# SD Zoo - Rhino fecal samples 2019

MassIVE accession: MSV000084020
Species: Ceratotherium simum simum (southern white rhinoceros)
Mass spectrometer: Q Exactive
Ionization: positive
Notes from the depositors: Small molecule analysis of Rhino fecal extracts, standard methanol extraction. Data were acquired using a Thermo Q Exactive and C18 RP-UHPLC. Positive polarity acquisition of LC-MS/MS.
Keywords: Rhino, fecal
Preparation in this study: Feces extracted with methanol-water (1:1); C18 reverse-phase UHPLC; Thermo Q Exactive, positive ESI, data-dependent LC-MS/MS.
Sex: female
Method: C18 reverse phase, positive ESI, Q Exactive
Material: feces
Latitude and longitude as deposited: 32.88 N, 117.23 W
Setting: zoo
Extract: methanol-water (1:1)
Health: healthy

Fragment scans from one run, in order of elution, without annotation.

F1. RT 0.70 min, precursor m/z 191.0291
55.0548 [12] 62.9821 [7] 67.0546 [9] 119.0853 [7] 129.0284 [5] 131.0855 [6] 145.0652 [6] 165.0516 [6] 173.0189 [8] 191.0293 [100]

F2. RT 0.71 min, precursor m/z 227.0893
75.8921 [5] 90.9767 [12] 105.0698 [8] 107.0857 [7] 114.0545 [7] 126.0555 [6] 157.0944 [5] 166.0854 [8] 172.9959 [5] 203.0225 [12] 223.2709 [5] 227.0888 [100]

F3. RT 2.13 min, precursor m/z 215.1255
84.9598 [39] 116.9638 [8] 137.9275 [7] 157.0260 [100] 158.9281 [16] 176.9378 [18] 194.9487 [10] 204.9329 [8] 215.1255 [69]

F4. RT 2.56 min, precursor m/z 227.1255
61.9585 [3] 90.9766 [12] 199.0871 [32] 209.1154 [6] 227.1255 [100]

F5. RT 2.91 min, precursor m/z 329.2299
70.0654 [5] 84.0807 [7] 111.8455 [5] 123.0438 [11] 128.1070 [6] 142.0867 [6] 173.8842 [6] 197.0791 [7] 269.0793 [8] 283.1227 [12] 301.1313 [9] 319.1414 [10] 329.2295 [100]

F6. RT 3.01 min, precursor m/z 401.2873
134.9445 [6] 252.7563 [5] 305.9727 [5] 316.8334 [5] 401.2881 [100]

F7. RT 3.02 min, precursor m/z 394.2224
55.0548 [9] 59.0495 [6] 87.8866 [6] 101.0598 [14] 134.8267 [8] 228.9749 [9] 230.1551 [9] 248.1645 [17] 259.1149 [8] 276.1601 [11] 294.1719 [21] 394.2199 [100]

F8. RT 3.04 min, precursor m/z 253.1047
107.0493 [9] 121.0647 [6] 121.1012 [7] 131.0489 [9] 161.0094 [8] 165.0558 [7] 194.1174 [14] 206.1545 [20] 234.1498 [7] 253.1048 [100]

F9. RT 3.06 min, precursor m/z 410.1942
58.3120 [4] 61.7811 [4] 72.4251 [4] 74.1881 [4] 81.3284 [4] 163.5543 [5] 183.4976 [4] 197.1099 [4] 290.6111 [4] 410.1938 [100]

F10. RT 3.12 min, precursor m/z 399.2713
70.0656 [4] 93.9295 [3] 117.0213 [3] 152.8869 [4] 233.8008 [4] 297.8403 [3] 308.8554 [3] 381.2615 [8] 399.2725 [100]

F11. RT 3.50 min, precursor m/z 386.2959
120.1526 [9] 213.1702 [9] 239.2473 [13] 386.2955 [100]

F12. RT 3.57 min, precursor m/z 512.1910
89.0599 [3] 387.0972 [4] 395.1275 [9] 405.1103 [3] 413.1384 [10] 417.4929 [3] 423.1224 [100] 424.1253 [20] 441.1328 [24] 442.1365 [4] 459.1436 [38] 460.1476 [8] 477.1530 [5] 502.5097 [4]

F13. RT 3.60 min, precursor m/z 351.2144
104.8535 [6] 351.2152 [100]

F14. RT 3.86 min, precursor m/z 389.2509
104.0703 [5] 232.1316 [4] 355.9479 [5] 389.2498 [100]

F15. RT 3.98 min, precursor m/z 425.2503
84.0812 [8] 93.0701 [6] 98.0951 [7] 101.0597 [8] 112.0755 [10] 117.9372 [8] 144.1023 [19] 177.0544 [8] 256.3036 [8] 328.7393 [8] 359.2877 [7] 385.4269 [7] 397.7180 [7] 425.2500 [100]

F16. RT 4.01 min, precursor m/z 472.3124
88.0338 [6] 119.8600 [7] 454.3160 [9] 472.3123 [100]

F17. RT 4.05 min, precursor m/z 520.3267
50.0265 [4] 55.0547 [5] 58.0716 [4] 68.0043 [4] 101.0596 [8] 144.0505 [4] 259.7760 [5] 384.2531 [12] 402.2660 [5] 416.8762 [5] 420.2745 [7] 520.3225 [100]

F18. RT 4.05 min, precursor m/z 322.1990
81.0700 [7] 93.0698 [5] 95.0852 [7] 107.0854 [6] 109.1012 [6] 119.0859 [6] 121.1009 [8] 123.1166 [11] 135.1166 [6] 183.1940 [4] 225.2756 [5] 287.1635 [7] 322.1998 [100]

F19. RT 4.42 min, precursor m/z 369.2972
61.0825 [6] 82.1025 [6] 91.8666 [7] 369.2984 [100]

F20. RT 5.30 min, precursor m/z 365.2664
200.7848 [3] 365.2675 [100]

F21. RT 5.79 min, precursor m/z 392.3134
149.0227 [5] 264.0169 [6] 345.3490 [6] 392.3138 [100]
